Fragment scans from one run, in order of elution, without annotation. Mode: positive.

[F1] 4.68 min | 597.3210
125.096(0.04)
183.099(0.07)
189.112(0.05)
211.094(0.16)
227.127(0.11)
249.109(0.04)
353.227(0.03)
387.237(0.04)
409.218(0.44)
437.214(0.20)
597.322(1.00)

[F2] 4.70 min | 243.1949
105.034(0.24)
105.069(0.07)
107.086(0.28)
109.065(0.07)
109.101(1.00)
111.080(0.08)
111.117(0.12)
119.086(0.12)
121.101(0.26)
123.117(0.45)
125.097(0.10)
131.086(0.10)
133.101(0.36)
135.116(0.38)
137.096(0.09)
147.117(0.13)
149.133(0.08)
159.044(0.10)
161.132(0.08)
179.179(0.35)
187.148(0.05)
189.164(0.46)
197.190(0.12)
225.185(0.06)
243.192(0.08)

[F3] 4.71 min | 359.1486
105.034(0.57)
121.028(0.81)
163.075(0.80)
179.070(1.00)

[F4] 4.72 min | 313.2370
105.070(0.06)
107.086(0.09)
109.101(0.15)
113.096(0.14)
119.086(0.06)
121.101(0.09)
123.117(0.05)
125.096(0.12)
127.112(0.06)
133.101(0.14)
135.117(0.06)
147.116(0.07)
149.096(0.05)
149.132(0.04)
151.112(0.14)
161.133(0.04)
165.127(0.26)
179.143(0.04)
189.112(0.06)
207.138(0.04)
259.205(0.08)
268.263(0.20)
277.216(0.76)
295.226(1.00)
295.281(0.07)

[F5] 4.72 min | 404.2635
105.034(0.06)
107.086(0.10)
125.096(0.52)
143.107(0.11)
149.060(0.09)
153.092(0.12)
163.075(0.13)
171.101(0.22)
189.112(1.00)
207.065(0.07)
227.127(0.29)
277.179(0.06)
369.227(0.94)
387.238(0.17)

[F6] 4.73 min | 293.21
105.070(0.17)
107.086(0.30)
109.065(0.20)
109.101(0.21)
119.086(0.24)
121.101(0.30)
123.080(0.24)
123.117(0.14)
125.096(0.14)
127.075(0.15)
131.085(0.25)
133.101(0.18)
135.080(0.22)
135.116(0.23)
137.096(0.16)
145.101(0.28)
147.117(0.16)
149.096(0.38)
151.112(0.79)
159.117(0.20)
161.096(0.13)
161.132(0.13)
163.052(0.24)
163.111(0.52)
165.127(0.20)
173.132(0.14)
177.127(0.22)
179.142(0.26)
181.062(0.17)
191.143(0.14)
223.133(0.14)
229.194(0.20)
247.205(0.39)
257.189(0.20)
275.200(0.54)
293.210(1.00)

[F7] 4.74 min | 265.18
105.070(0.12)
107.049(0.02)
107.085(0.09)
109.064(0.02)
109.101(0.07)
117.070(0.01)
119.085(0.03)
121.065(0.04)
121.101(0.06)
123.117(0.02)
125.096(0.01)
131.085(0.03)
133.065(0.02)
135.044(0.05)
135.080(0.07)
135.117(0.03)
145.100(0.02)
147.116(0.01)
149.059(0.02)
149.096(0.05)
149.131(0.02)
153.090(0.02)
159.117(0.02)
163.111(0.05)
165.091(0.14)
177.091(0.02)
191.107(0.09)
205.195(0.13)
209.117(0.12)
219.138(0.02)
219.174(0.09)
229.194(0.02)
233.153(0.02)
247.169(0.06)
247.206(0.07)
265.179(1.00)

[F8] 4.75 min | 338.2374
296.256(0.05)
315.124(0.08)
320.228(0.02)
338.238(1.00)

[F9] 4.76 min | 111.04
106.015(1.00)

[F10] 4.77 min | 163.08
105.034(1.00)
116.966(0.16)
139.982(0.76)

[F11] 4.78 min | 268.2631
105.034(0.03)
106.037(0.02)
109.102(0.02)
179.002(0.02)
180.004(0.02)
194.933(0.01)
197.012(0.17)
198.015(0.21)
215.021(0.03)
216.025(0.08)
226.131(0.02)
245.047(0.06)
268.263(1.00)

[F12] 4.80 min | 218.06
105.034(1.00)
179.001(0.12)
197.012(0.48)
215.022(0.16)

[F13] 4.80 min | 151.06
105.034(0.72)
106.037(0.54)
107.040(1.00)

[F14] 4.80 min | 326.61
105.034(0.70)
106.037(0.06)
149.060(1.00)
150.063(0.10)
303.071(0.06)
311.075(0.05)

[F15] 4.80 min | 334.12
105.034(1.00)
106.037(0.04)
149.060(0.99)
150.063(0.16)
151.065(0.10)
179.001(0.15)
197.012(0.20)
215.023(0.05)
267.053(0.15)
285.064(0.04)

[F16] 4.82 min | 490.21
105.034(0.81)
149.060(1.00)
150.063(0.04)
197.012(0.10)
267.054(0.12)
273.077(0.07)
334.095(0.76)
345.063(0.06)
371.079(0.29)
389.089(0.05)
475.106(0.80)
476.110(0.07)

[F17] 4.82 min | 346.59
105.034(1.00)
106.037(0.09)
149.060(0.54)
150.063(0.06)
220.992(0.12)
247.008(0.26)
248.009(0.05)
273.023(0.14)
291.034(0.16)
292.036(0.04)

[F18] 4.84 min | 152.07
105.034(0.06)
106.037(0.21)
107.040(0.09)
108.041(0.22)
152.068(1.00)

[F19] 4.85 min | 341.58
105.034(1.00)
149.060(0.81)
150.984(0.08)
212.984(0.08)
220.989(0.07)
239.000(0.15)
265.015(0.13)
283.026(0.27)

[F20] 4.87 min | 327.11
105.034(0.77)
106.037(0.12)
149.060(1.00)
150.063(0.24)

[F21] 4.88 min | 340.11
105.034(0.08)
149.059(0.07)
208.990(0.01)
259.169(0.06)
283.857(0.01)
340.113(1.00)

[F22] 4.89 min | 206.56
105.034(1.00)
179.001(0.12)
197.012(0.53)

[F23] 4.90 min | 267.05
105.034(0.14)
149.059(0.05)
179.001(0.20)
197.012(1.00)
214.987(0.06)
215.022(0.37)
225.185(0.08)
249.184(0.06)
267.054(0.13)

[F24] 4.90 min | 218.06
105.034(1.00)
179.001(0.11)
197.012(0.49)
215.022(0.17)

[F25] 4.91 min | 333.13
105.034(0.12)
106.037(0.07)
149.060(1.00)
150.063(0.95)

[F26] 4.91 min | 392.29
105.034(0.09)
149.023(1.00)
150.027(0.53)
163.075(0.14)
167.034(0.05)

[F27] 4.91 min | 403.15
105.034(0.61)
121.101(0.05)
149.060(1.00)
149.095(0.05)
165.070(0.12)
167.085(0.19)
183.080(0.12)
193.064(0.88)
201.007(0.07)
211.075(0.12)
270.242(0.06)

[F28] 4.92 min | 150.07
105.034(0.26)
106.037(1.00)

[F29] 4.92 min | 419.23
123.008(0.14)
141.018(0.56)
159.029(0.55)
169.013(0.61)
187.024(1.00)
215.018(0.17)
243.086(0.04)

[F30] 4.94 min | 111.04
111.044(0.19)
111.081(1.00)
111.092(0.35)

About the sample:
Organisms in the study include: Homo sapiens, Felis catus
Acquired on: qExactive
Preparation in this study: Swabs extracted 2 h in 70% methanol, dried, redissolved in methanol; Vanquish UHPLC C18 Kinetex column, water/acetonitrile with 0.1% formic acid gradient, QExactive positive mode data-dependent MS/MS.
Sample: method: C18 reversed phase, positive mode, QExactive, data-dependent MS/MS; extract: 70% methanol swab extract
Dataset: Fermentation Festival Samples GNPS
Keywords: Fermentation
